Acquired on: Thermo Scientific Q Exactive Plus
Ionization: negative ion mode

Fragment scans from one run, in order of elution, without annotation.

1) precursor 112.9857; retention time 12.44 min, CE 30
	52.1549=10
	59.6249=10
	67.8089=100
	82.3104=10
	97.4380=45

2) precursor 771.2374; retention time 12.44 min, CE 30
	112.0520=78
	304.8420=86
	543.2562=79
	554.7764=82
	754.8230=100
	765.2865=85

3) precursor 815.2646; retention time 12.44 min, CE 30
	283.1025=91
	337.8238=100
	341.9558=98
	771.9314=82
	775.0754=90

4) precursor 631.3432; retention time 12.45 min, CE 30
	61.9885=3
	84.0455=10
	162.0232=100
	223.1833=3
	488.2476=35
	489.2516=4
	542.4875=2
	593.3322=3

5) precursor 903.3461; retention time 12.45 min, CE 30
	205.9525=69
	458.7931=69
	506.4085=70
	584.4967=76
	667.0429=82
	731.2949=74
	772.6483=100

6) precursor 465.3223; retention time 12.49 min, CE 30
	68.0171=4
	96.9601=54
	401.3072=1
	421.2957=1
	447.3139=2
	465.3166=100

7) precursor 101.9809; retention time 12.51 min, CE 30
	50.9117=85
	56.6274=75
	58.7344=78
	60.8176=100
	62.7287=74

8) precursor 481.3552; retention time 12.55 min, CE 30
	61.9882=22
	68.0043=51
	78.9589=11
	89.0242=8
	96.9601=100
	98.9557=13
	99.8925=6
	152.9960=16
	391.2878=7
	435.3102=11

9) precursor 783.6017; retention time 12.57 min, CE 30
	67.9176=3
	345.2802=3
	391.2856=100
	392.2888=13

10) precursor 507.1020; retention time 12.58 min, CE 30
	61.9884=26
	67.9207=19
	96.9601=13
	163.0770=15
	223.0372=11
	239.0316=16
	243.0428=32
	259.0378=11
	263.0490=20
	267.0264=49
	287.0326=79
	307.0389=58
	315.2553=13
	327.0455=41
	347.0512=40
	367.0572=63
	387.0642=61
	407.0703=29
	427.0775=24
	447.0827=23
	487.0958=13
	507.1019=100

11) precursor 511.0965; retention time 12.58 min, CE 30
	51.9632=3
	59.0140=3
	61.9554=3
	61.9885=4
	68.0467=20
	70.0365=3
	78.9588=6
	79.9575=4
	96.9601=100
	152.9966=8
	265.0286=9
	283.2642=33
	283.2913=4
	285.0332=6
	325.0491=7
	345.0540=9
	363.7630=3
	365.0609=14
	493.3188=10
	511.0963=13

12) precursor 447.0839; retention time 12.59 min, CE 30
	73.0294=29
	96.9603=8
	120.0125=100
	121.0156=8
	163.0765=54
	178.9536=7
	193.9292=7
	287.0334=9
	355.2336=8
	403.2806=12
	417.2989=13
	429.2638=13
	447.0868=15

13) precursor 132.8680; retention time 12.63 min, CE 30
	50.9321=20
	59.9384=18
	68.0638=41
	68.0677=100
	81.0646=18

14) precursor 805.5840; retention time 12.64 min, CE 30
	61.9881=8
	172.0164=4
	227.2475=5
	295.9261=6
	391.2852=95
	392.2874=15
	644.5945=6
	772.7817=7
	805.5809=100

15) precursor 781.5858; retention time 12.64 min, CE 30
	56.0692=2
	68.0001=20
	97.0666=3
	110.9333=3
	226.1164=3
	391.2855=100
	392.2894=11
	477.1214=3
	608.0146=3

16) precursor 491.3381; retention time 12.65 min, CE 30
	67.9475=4
	67.9513=11
	69.0241=2
	95.0087=2
	96.9602=3
	150.0692=7
	156.8435=2
	163.0766=36
	238.7367=2
	327.2535=8
	447.2207=34
	447.3154=2
	448.2264=4
	461.2022=4
	491.3416=100

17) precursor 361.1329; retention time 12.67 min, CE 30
	277.0402=2
	343.1205=1
	345.1006=2
	359.1166=1
	361.1330=100

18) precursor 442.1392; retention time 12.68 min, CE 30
	58.0892=4
	61.9883=100
	183.1536=4
	221.8904=4
	323.0508=6
	361.2724=5
	416.1610=5

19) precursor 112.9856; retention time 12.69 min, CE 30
	52.0921=84
	58.9331=77
	68.4753=100
	82.1049=88
	92.3851=90
	102.2650=89

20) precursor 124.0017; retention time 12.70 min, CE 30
	53.1556=53
	56.7085=50
	60.4018=47
	68.4784=76
	68.4815=90
	68.4849=58
	90.3494=53
	93.0760=48
	97.4383=100
	97.4435=67
	110.6110=54

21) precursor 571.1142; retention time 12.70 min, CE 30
	61.9884=44
	152.9955=10
	263.0314=8
	267.0436=26
	283.0379=12
	287.0485=28
	291.0265=19
	303.0442=11
	307.0564=12
	311.0331=70
	331.0386=63
	351.0455=48
	371.0522=47
	391.0564=36
	411.0641=49
	431.0699=42
	451.0749=37
	471.0829=21
	491.0876=15
	511.0970=11
	551.1113=12
	571.1136=100

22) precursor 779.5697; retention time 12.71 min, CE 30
	389.2698=100
	390.2733=11

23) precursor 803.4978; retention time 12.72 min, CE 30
	389.2697=100
	390.2729=14

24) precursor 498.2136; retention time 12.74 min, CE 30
	61.9883=7
	63.9230=4
	84.0091=62
	96.9600=100
	357.3927=4

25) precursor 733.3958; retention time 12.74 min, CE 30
	59.0548=4
	61.9883=9
	92.8961=5
	96.0719=5
	150.0686=28
	163.0765=17
	275.2016=6
	319.1918=100
	320.1949=9

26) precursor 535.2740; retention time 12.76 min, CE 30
	59.0139=1
	61.9882=1
	79.9574=68
	80.9652=5
	84.0088=3
	96.9600=2
	163.0763=7
	243.0332=7
	269.0505=2
	346.2443=2
	445.2042=2
	447.2178=4
	535.2724=100

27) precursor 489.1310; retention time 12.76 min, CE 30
	58.9984=14
	152.9230=12
	163.0766=15
	221.9275=15
	231.2100=15
	238.7983=13
	264.8973=14
	301.2525=15
	343.0952=28
	489.1314=100

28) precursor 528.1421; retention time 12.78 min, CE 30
	61.9885=100
	84.0091=63
	90.0120=10
	96.9601=69
	101.9669=12
	166.1309=12
	209.9255=10

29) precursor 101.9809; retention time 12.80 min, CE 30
	62.8921=98
	67.9416=82
	82.3772=95
	95.3196=100

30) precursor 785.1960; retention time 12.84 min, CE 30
	68.0221=2
	121.0294=100
	122.0328=3
	165.0190=2
	181.0655=2
	209.0455=67
	210.0490=4
	225.0559=3
	313.0717=10
	357.0622=3
	401.0879=7
	785.1949=14
